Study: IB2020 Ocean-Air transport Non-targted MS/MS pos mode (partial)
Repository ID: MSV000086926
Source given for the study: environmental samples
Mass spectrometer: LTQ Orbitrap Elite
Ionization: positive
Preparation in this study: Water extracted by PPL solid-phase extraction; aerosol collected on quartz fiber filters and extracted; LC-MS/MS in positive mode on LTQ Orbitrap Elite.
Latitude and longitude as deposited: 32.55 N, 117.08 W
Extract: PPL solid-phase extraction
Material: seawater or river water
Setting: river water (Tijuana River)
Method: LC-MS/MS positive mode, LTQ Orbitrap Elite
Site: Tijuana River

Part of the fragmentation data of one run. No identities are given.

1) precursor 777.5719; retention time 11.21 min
777.568 / 100

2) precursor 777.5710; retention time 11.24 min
777.567 / 100; 777.690 / 4; 777.743 / 3

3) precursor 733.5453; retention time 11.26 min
733.542 / 100

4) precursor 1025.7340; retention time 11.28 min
1025.729 / 100; 1025.914 / 4; 1025.996 / 4

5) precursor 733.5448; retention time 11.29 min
733.541 / 100; 733.656 / 3

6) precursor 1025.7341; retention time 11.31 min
1025.728 / 100; 1025.913 / 4; 1025.995 / 4

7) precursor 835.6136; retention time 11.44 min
52.964 / 1; 60.027 / 1; 72.091 / 1; 93.931 / 1; 162.897 / 1; 175.023 / 1; 251.955 / 1; 291.886 / 1; 447.521 / 1; 455.322 / 1; 457.846 / 1; 484.058 / 1; 496.081 / 1; 497.219 / 1; 537.310 / 1; 610.914 / 1; 658.651 / 1; 835.608 / 100

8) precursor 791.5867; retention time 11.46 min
50.905 / 1; 57.076 / 1; 69.878 / 1; 90.118 / 1; 136.138 / 1; 138.036 / 1; 151.905 / 1; 166.934 / 1; 312.278 / 1; 791.581 / 100

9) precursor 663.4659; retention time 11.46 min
663.464 / 100; 663.602 / 3

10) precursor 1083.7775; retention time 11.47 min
475.492 / 1; 484.523 / 1; 615.819 / 1; 672.448 / 1; 978.853 / 1; 1083.770 / 100

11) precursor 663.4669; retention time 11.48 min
311.294 / 1; 663.463 / 100

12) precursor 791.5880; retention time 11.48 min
64.971 / 1; 88.907 / 1; 89.860 / 1; 119.883 / 1; 143.106 / 1; 198.036 / 1; 349.268 / 1; 352.793 / 1; 471.925 / 1; 477.265 / 1; 528.123 / 1; 531.034 / 1; 583.517 / 1; 587.618 / 1; 619.396 / 1; 719.120 / 1; 729.232 / 1; 791.582 / 100

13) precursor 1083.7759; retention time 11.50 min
317.073 / 1; 599.398 / 1; 1083.771 / 100

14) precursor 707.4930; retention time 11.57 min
707.490 / 100; 707.644 / 3

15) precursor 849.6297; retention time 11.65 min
57.070 / 2; 116.155 / 2; 118.919 / 2; 178.220 / 2; 182.836 / 2; 287.839 / 2; 297.027 / 2; 305.802 / 2; 398.048 / 2; 451.342 / 2; 478.337 / 2; 480.218 / 2; 488.507 / 2; 500.312 / 2; 545.410 / 3; 560.402 / 2; 569.117 / 2; 849.624 / 100

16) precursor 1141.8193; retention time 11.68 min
50.015 / 1; 99.861 / 1; 117.037 / 1; 131.021 / 1; 156.152 / 1; 181.779 / 1; 217.148 / 1; 226.859 / 1; 246.815 / 1; 312.365 / 1; 342.808 / 1; 379.729 / 1; 550.978 / 1; 690.617 / 1; 733.478 / 1; 809.246 / 1; 1141.810 / 100

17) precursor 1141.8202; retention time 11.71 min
52.064 / 1; 64.979 / 1; 80.970 / 1; 126.137 / 1; 147.123 / 1; 176.010 / 1; 213.890 / 1; 229.979 / 1; 249.799 / 1; 259.312 / 1; 269.148 / 1; 367.343 / 1; 442.455 / 1; 479.796 / 1; 482.107 / 1; 604.807 / 1; 923.485 / 1; 1141.812 / 100

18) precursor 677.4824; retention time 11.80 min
677.478 / 100

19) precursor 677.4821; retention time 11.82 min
677.478 / 100

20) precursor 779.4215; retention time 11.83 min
659.468 / 2; 660.472 / 1; 779.417 / 100

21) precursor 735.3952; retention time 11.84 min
59.977 / 3; 168.206 / 3; 273.211 / 3; 286.308 / 4; 331.175 / 4; 418.918 / 3; 455.322 / 4; 460.655 / 3; 487.708 / 3; 545.417 / 5; 557.836 / 3; 615.436 / 6; 616.444 / 12; 617.437 / 6; 659.013 / 3; 730.339 / 3; 732.373 / 3; 735.392 / 100

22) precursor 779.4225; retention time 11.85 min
659.467 / 2; 660.476 / 2; 779.418 / 100

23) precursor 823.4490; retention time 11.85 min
703.492 / 2; 704.494 / 2; 705.494 / 1; 823.444 / 100

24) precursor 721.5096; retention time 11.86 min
721.504 / 100

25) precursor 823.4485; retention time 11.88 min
145.161 / 4; 184.038 / 4; 230.860 / 4; 231.253 / 4; 236.194 / 4; 376.682 / 6; 419.430 / 3; 457.816 / 4; 465.983 / 4; 500.983 / 3; 542.644 / 4; 589.446 / 4; 634.363 / 4; 704.488 / 6; 737.475 / 5; 821.556 / 13; 823.443 / 100

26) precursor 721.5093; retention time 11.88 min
721.378 / 7; 721.504 / 100

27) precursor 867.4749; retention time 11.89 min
53.021 / 1; 62.928 / 1; 96.017 / 1; 110.895 / 1; 132.022 / 1; 149.188 / 1; 167.051 / 1; 215.253 / 1; 291.745 / 1; 316.812 / 1; 343.211 / 1; 359.029 / 1; 400.785 / 1; 582.912 / 1; 722.524 / 1; 747.507 / 2; 748.511 / 2; 867.468 / 100

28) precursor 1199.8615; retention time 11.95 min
53.046 / 1; 53.074 / 1; 65.086 / 1; 69.889 / 1; 72.924 / 1; 111.916 / 1; 126.932 / 1; 140.992 / 1; 169.198 / 1; 233.907 / 1; 283.097 / 1; 365.402 / 1; 395.090 / 1; 430.872 / 1; 776.825 / 1; 1145.078 / 1; 1199.853 / 100

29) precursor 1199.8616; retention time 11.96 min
65.944 / 1; 93.065 / 1; 103.138 / 1; 104.940 / 1; 123.961 / 1; 175.012 / 1; 344.280 / 1; 377.439 / 1; 390.779 / 1; 506.571 / 1; 508.760 / 1; 523.258 / 1; 706.182 / 1; 817.500 / 1; 989.746 / 1; 1004.881 / 1; 1160.962 / 1; 1199.853 / 100

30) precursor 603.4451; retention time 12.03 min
603.321 / 3; 603.443 / 100

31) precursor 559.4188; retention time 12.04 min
559.417 / 100

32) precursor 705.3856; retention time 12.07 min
585.430 / 4; 586.424 / 1; 705.381 / 100

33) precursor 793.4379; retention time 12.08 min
76.980 / 26; 119.080 / 30; 146.100 / 30; 233.990 / 29; 305.864 / 31; 395.890 / 29; 447.370 / 29; 673.472 / 51; 791.543 / 100

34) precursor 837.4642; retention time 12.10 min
50.990 / 1; 60.041 / 1; 62.977 / 1; 115.074 / 1; 131.117 / 1; 164.056 / 1; 186.127 / 1; 234.817 / 1; 262.890 / 1; 285.000 / 1; 321.053 / 1; 367.822 / 1; 373.171 / 1; 620.574 / 1; 662.177 / 1; 716.522 / 1; 717.505 / 2; 837.457 / 100

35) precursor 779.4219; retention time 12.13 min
66.047 / 90; 81.010 / 71; 115.908 / 81; 115.937 / 91; 129.956 / 81; 194.922 / 96; 217.215 / 79; 425.256 / 82; 497.359 / 78; 502.887 / 95; 621.541 / 83; 659.466 / 100; 693.375 / 83; 767.346 / 92

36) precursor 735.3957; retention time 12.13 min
56.944 / 15; 95.019 / 13; 121.138 / 14; 158.060 / 14; 158.070 / 14; 236.148 / 41; 251.301 / 21; 361.908 / 16; 399.313 / 15; 429.662 / 14; 456.363 / 31; 460.892 / 15; 472.356 / 35; 474.378 / 100; 498.374 / 41; 500.394 / 62; 585.248 / 15; 615.435 / 25

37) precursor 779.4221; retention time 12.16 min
129.057 / 21; 135.117 / 19; 149.991 / 23; 160.901 / 21; 164.906 / 19; 182.153 / 19; 198.887 / 18; 297.675 / 22; 330.320 / 19; 334.364 / 20; 344.825 / 20; 463.757 / 21; 489.523 / 19; 659.470 / 100; 660.457 / 36

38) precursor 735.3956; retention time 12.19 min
51.000 / 8; 236.150 / 45; 271.260 / 9; 345.158 / 9; 366.300 / 9; 414.886 / 9; 437.726 / 9; 454.350 / 9; 456.367 / 18; 472.359 / 30; 474.377 / 100; 480.364 / 22; 498.379 / 40; 500.393 / 57; 615.441 / 49; 659.927 / 9

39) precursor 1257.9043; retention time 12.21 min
60.977 / 3; 92.900 / 3; 148.143 / 3; 172.959 / 4; 202.167 / 5; 209.809 / 3; 229.043 / 3; 265.069 / 3; 298.153 / 3; 306.980 / 3; 320.117 / 3; 324.757 / 3; 343.884 / 3; 590.945 / 3; 874.437 / 3; 890.167 / 5; 1154.195 / 4; 1257.896 / 100

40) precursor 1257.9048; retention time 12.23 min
97.904 / 3; 106.939 / 3; 114.093 / 3; 124.948 / 3; 160.900 / 3; 170.977 / 3; 220.749 / 3; 232.025 / 3; 320.234 / 3; 323.964 / 3; 545.062 / 3; 622.670 / 3; 824.671 / 3; 848.950 / 3; 1066.202 / 3; 1216.635 / 3; 1217.396 / 4; 1257.894 / 100

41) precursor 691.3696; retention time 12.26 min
307.262 / 7; 309.279 / 100; 311.294 / 16; 321.237 / 9; 392.309 / 6; 571.419 / 19; 572.418 / 7

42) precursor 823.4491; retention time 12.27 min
66.956 / 1; 74.914 / 1; 88.891 / 1; 104.896 / 1; 129.073 / 1; 183.921 / 1; 341.263 / 1; 409.453 / 1; 475.018 / 1; 703.490 / 2; 823.442 / 100

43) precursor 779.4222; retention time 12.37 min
150.887 / 1; 173.975 / 1; 183.944 / 1; 198.974 / 1; 228.102 / 1; 280.146 / 1; 326.201 / 1; 340.215 / 1; 346.942 / 1; 432.403 / 1; 461.136 / 1; 466.108 / 1; 482.183 / 1; 487.316 / 1; 647.549 / 1; 659.466 / 2; 660.469 / 1; 779.417 / 100

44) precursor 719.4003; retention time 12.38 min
599.447 / 2; 600.437 / 1; 719.396 / 100

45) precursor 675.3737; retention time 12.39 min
435.283 / 2; 436.284 / 1; 555.421 / 3; 556.424 / 1; 675.371 / 100

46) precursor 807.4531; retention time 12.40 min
55.907 / 1; 55.932 / 1; 72.991 / 1; 99.046 / 1; 103.109 / 1; 125.055 / 1; 298.754 / 1; 607.856 / 1; 622.588 / 1; 643.452 / 1; 687.492 / 3; 807.447 / 100

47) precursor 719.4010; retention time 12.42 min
599.446 / 2; 719.396 / 100

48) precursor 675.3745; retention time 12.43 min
70.910 / 1; 122.958 / 1; 210.788 / 1; 224.073 / 1; 338.979 / 1; 404.886 / 1; 435.284 / 1; 555.422 / 4; 637.724 / 1; 675.370 / 100

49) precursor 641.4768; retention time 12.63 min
255.230 / 1; 283.262 / 17; 284.266 / 15; 285.269 / 2; 311.293 / 2; 312.296 / 3; 313.301 / 1; 383.276 / 7; 384.279 / 1; 385.291 / 55; 386.295 / 9; 641.474 / 100

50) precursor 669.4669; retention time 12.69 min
283.262 / 100; 284.266 / 40; 285.269 / 2; 311.294 / 97; 312.297 / 46; 313.300 / 4; 669.461 / 30

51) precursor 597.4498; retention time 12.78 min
339.249 / 9; 340.252 / 2; 341.265 / 32; 342.268 / 6; 597.447 / 100

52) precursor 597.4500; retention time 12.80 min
339.250 / 8; 340.253 / 1; 341.266 / 34; 342.269 / 6; 597.448 / 100

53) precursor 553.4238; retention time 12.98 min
295.224 / 6; 296.227 / 1; 297.184 / 2; 297.240 / 16; 298.243 / 3; 553.422 / 100

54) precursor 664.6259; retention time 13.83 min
309.278 / 86; 310.282 / 7; 311.294 / 100; 312.297 / 8; 664.617 / 5

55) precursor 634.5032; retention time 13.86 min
239.147 / 1; 374.265 / 2; 392.276 / 37; 393.280 / 3; 616.489 / 3; 634.501 / 100

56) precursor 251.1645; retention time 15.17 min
109.101 / 7; 121.101 / 7; 149.096 / 9; 159.116 / 7; 173.132 / 9; 177.091 / 11; 177.127 / 13; 191.070 / 9; 191.106 / 13; 191.142 / 15; 195.101 / 25; 205.122 / 15; 205.158 / 13; 219.137 / 15; 233.116 / 15; 233.153 / 18; 233.190 / 7; 251.161 / 100

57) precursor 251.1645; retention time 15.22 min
135.080 / 28; 149.095 / 28; 159.116 / 34; 177.090 / 35; 177.126 / 46; 191.069 / 28; 191.106 / 56; 191.142 / 48; 195.101 / 100; 205.085 / 34; 205.122 / 55; 205.158 / 39; 209.117 / 29; 219.099 / 30; 219.137 / 57; 233.114 / 45; 233.152 / 87; 233.188 / 29
